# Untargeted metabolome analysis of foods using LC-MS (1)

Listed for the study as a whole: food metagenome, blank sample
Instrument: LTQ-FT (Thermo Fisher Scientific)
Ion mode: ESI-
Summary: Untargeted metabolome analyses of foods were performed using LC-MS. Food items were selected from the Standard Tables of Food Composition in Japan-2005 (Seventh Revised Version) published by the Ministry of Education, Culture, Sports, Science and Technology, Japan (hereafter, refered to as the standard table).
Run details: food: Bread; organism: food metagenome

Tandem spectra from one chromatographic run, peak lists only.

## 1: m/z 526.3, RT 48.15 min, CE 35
[x:496.7; h:44 | x:482.2; h:42 | x:465.4; h:44 | x:453.3; h:122 | x:452.3; h:999 | x:434.3; h:92 | x:426.4; h:144 | x:329.4; h:412 | x:171.0; h:45 | x:153.0; h:277]

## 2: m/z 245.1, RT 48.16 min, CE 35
[x:203.1; h:999 | x:201.1; h:33 | x:116.0; h:42]

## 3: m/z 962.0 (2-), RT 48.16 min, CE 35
[x:1900.9; h:713 | x:1125.5; h:204 | x:944.6; h:374 | x:932.2; h:436 | x:917.2; h:275 | x:854.6; h:242 | x:853.1; h:425 | x:850.6; h:999 | x:718.8; h:295 | x:413.2; h:206]

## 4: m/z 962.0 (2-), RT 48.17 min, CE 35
[x:1893.2; h:522 | x:947.0; h:400 | x:945.7; h:297 | x:944.5; h:665 | x:900.1; h:196 | x:627.0; h:999 | x:590.2; h:314 | x:548.7; h:363 | x:547.4; h:310 | x:544.7; h:174]

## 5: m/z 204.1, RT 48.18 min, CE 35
[x:186.1; h:999 | x:160.0; h:38 | x:158.1; h:634 | x:142.0; h:61 | x:116.0; h:75 | x:72.8; h:22]

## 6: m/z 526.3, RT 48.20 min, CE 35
[x:507.2; h:28 | x:481.3; h:25 | x:453.2; h:26 | x:452.3; h:999 | x:426.3; h:99 | x:329.3; h:515 | x:229.3; h:27 | x:171.1; h:23 | x:153.0; h:208]

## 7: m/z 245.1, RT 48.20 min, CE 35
[x:227.1; h:21 | x:203.0; h:999 | x:201.1; h:37 | x:115.9; h:33]

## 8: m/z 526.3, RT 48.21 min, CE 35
[x:453.3; h:767 | x:452.3; h:999 | x:437.5; h:50 | x:434.5; h:35 | x:427.3; h:105 | x:426.2; h:215 | x:330.3; h:209 | x:329.3; h:310 | x:214.0; h:53 | x:152.9; h:453]

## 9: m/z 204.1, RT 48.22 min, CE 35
[x:186.0; h:999 | x:160.1; h:33 | x:158.0; h:869 | x:142.1; h:115 | x:115.9; h:128 | x:72.8; h:24]

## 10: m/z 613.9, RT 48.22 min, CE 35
[x:597.5; h:421 | x:578.7; h:384 | x:569.3; h:329 | x:554.4; h:311 | x:553.2; h:948 | x:514.3; h:355 | x:509.3; h:331 | x:487.4; h:999 | x:483.9; h:298 | x:368.4; h:320]

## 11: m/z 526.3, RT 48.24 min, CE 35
[x:453.4; h:72 | x:452.3; h:999 | x:426.4; h:90 | x:329.3; h:328 | x:311.3; h:27 | x:214.1; h:22 | x:170.9; h:34 | x:153.0; h:213]

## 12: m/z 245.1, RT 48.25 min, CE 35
[x:203.0; h:999 | x:201.1; h:49 | x:116.0; h:32]
